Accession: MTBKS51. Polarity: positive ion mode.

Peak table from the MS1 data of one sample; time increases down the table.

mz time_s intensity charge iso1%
716.524 932 6.0e1 - -
408.356 932 5.3e1 - -
617.467 932 4.7e1 - -
313.235 932 4.1e1 - -
707.478 932 4.0e1 - -
578.538 933 1.2e2 - -
618.568 933 1.0e2 - -
451.387 933 9.9e1 - -
558.479 933 9.5e1 - -
490.413 933 7.5e1 - -
483.453 933 7.1e1 - -
591.542 933 6.4e1 - -
511.380 933 5.1e1 - -
703.536 933 5.1e1 - -
760.558 933 3.8e1 - -
666.673 933 3.7e1 - -
576.525 933 1.2e2 1 56
540.538 933 8.7e1 - -
565.520 933 8.4e1 - -
433.336 933 7.1e1 - -
165.990 933 5.1e1 - -
415.297 933 4.6e1 - -
442.416 933 4.5e1 - -
600.495 934 1.2e2 - -
437.370 934 8.5e1 - -
527.417 934 8.3e1 - -
541.435 934 8.1e1 - -
746.547 934 6.7e1 - -
660.507 934 6.0e1 - -
664.660 934 5.1e1 - -
645.602 934 3.2e1 - -
614.485 934 1.5e2 - -
531.437 934 1.4e2 - -
449.365 934 1.0e2 - -
551.520 934 7.9e1 - -
587.509 934 7.2e1 - -
567.551 934 6.0e1 - -
553.437 934 5.1e1 - -
458.343 934 3.4e1 - -
702.528 935 1.0e2 - -
502.413 935 7.2e1 - -
650.637 935 7.1e1 - -
638.640 935 6.3e1 - -
291.253 935 5.0e1 - -
744.560 935 4.6e1 - -
313.230 935 4.4e1 - -
625.636 935 3.2e1 - -
571.461 935 1.0e2 - -
379.302 935 6.4e1 - -
583.486 935 6.3e1 - -
486.382 935 5.1e1 - -
525.399 935 5.0e1 - -
513.500 935 5.0e1 - -
339.263 935 4.7e1 - -
282.273 935 4.4e1 - -
341.278 935 3.9e1 - -
172.982 935 3.1e1 - -
515.410 936 9.5e1 - -
585.484 936 8.2e1 - -
450.385 936 7.9e1 - -
380.321 936 6.3e1 - -
460.358 936 5.7e1 - -
663.457 936 5.4e1 - -
427.382 936 5.2e1 - -
428.400 936 4.3e1 - -
508.474 936 1.5e2 - -
467.416 936 1.0e2 - -
545.458 936 1.0e2 - -
513.403 936 9.1e1 - -
380.316 936 6.2e1 - -
658.615 936 4.1e1 - -
527.530 936 4.0e1 - -
542.560 936 3.9e1 - -
518.453 937 1.2e2 - -
526.519 937 1.0e2 - -
544.467 937 8.9e1 - -
619.564 937 7.2e1 - -
391.280 937 7.0e1 - -
672.507 937 6.0e1 - -
488.397 937 5.6e1 - -
417.305 937 3.9e1 - -
494.802 937 3.9e1 - -
322.290 937 3.3e1 - -
566.542 937 1.3e2 - -
556.445 937 1.1e2 - -
527.425 937 1.1e2 - -
547.480 937 1.1e2 - -
504.436 937 9.5e1 - -
604.565 937 9.2e1 - -
554.545 937 8.9e1 - -
602.544 937 8.3e1 - -
357.258 937 7.6e1 - -
488.389 937 7.5e1 - -
456.436 937 5.6e1 - -
716.531 937 5.3e1 - -
149.021 937 4.7e1 - -
541.552 937 4.3e1 - -
677.630 937 3.7e1 - -
525.499 938 9.6e1 - -
656.559 938 9.5e1 - -
468.444 938 8.0e1 - -
468.367 938 7.7e1 - -
605.568 938 6.1e1 - -
640.551 938 5.5e1 - -
514.404 938 5.2e1 - -
393.308 938 4.7e1 - -
710.625 938 3.8e1 - -
442.425 938 3.5e1 - -
526.422 938 1.5e2 - -
529.424 938 1.3e2 - -
465.399 938 1.2e2 - -
423.349 938 1.1e2 - -
561.495 938 1.1e2 - -
512.397 938 9.3e1 - -
632.593 938 8.8e1 - -
616.564 938 7.3e1 1 62
714.575 938 7.2e1 - -
599.503 938 7.1e1 - -
353.278 938 3.8e1 - -
559.480 939 9.7e1 - -
464.403 939 8.8e1 - -
539.518 939 8.8e1 - -
555.446 939 6.6e1 - -
286.905 939 5.9e1 - -
514.512 939 4.5e1 - -
499.501 939 3.6e1 - -
556.563 939 3.6e1 - -
713.554 939 3.2e1 - -
566.550 939 1.3e2 - -
498.391 939 1.1e2 - -
557.464 939 1.1e2 - -
511.490 939 8.7e1 - -
659.511 939 7.7e1 - -
646.601 939 7.4e1 - -
617.468 939 6.8e1 - -
462.389 939 6.0e1 - -
371.273 939 6.0e1 - -
497.381 939 5.2e1 - -
658.626 939 5.0e1 - -
513.414 940 1.2e2 - -
608.590 940 1.1e2 - -
618.574 940 9.3e1 - -
622.616 940 8.8e1 - -
540.432 940 8.2e1 - -
624.611 940 7.4e1 - -
408.350 940 7.3e1 - -
655.548 940 6.0e1 - -
453.770 940 4.6e1 - -
706.696 940 3.5e1 - -
573.473 940 1.4e2 - -
422.357 940 8.2e1 - -
474.382 940 5.9e1 - -
675.517 940 5.2e1 - -
354.283 940 4.9e1 - -
747.569 940 4.7e1 - -
712.617 940 4.7e1 - -
406.323 940 3.7e1 - -
485.474 940 3.4e1 - -
529.420 941 1.4e2 - -
531.442 941 1.4e2 - -
505.434 941 1.2e2 - -
587.494 941 1.2e2 - -
492.436 941 1.1e2 - -
603.524 941 9.8e1 - -
541.442 941 8.6e1 - -
471.357 941 8.3e1 - -
648.623 941 7.6e1 - -
502.409 941 7.2e1 - -
583.487 941 7.1e1 - -
427.371 941 7.0e1 - -
660.627 941 6.7e1 - -
678.665 941 5.5e1 - -
145.952 941 4.8e1 - -
149.952 941 4.8e1 - -
338.336 941 1.5e2 1 30
487.375 941 1.2e2 - -
469.425 941 7.9e1 - -
641.522 941 6.4e1 - -
635.600 941 5.2e1 - -
680.675 941 4.6e1 - -
489.392 942 1.5e2 - -
463.388 942 1.3e2 - -
523.483 942 1.2e2 - -
495.455 942 1.0e2 - -
504.438 942 9.9e1 - -
419.323 942 9.3e1 - -
464.394 942 9.1e1 - -
650.641 942 8.0e1 - -
384.342 942 6.2e1 - -
686.529 942 4.9e1 - -
102.085 942 4.7e1 - -
701.565 942 4.3e1 - -
741.615 942 3.2e1 - -
628.528 942 1.1e2 - -
407.331 942 7.9e1 - -
629.565 942 4.8e1 - -
688.655 942 4.1e1 - -
715.185 942 3.9e1 - -
638.557 942 3.6e1 - -
578.548 943 1.4e2 - -
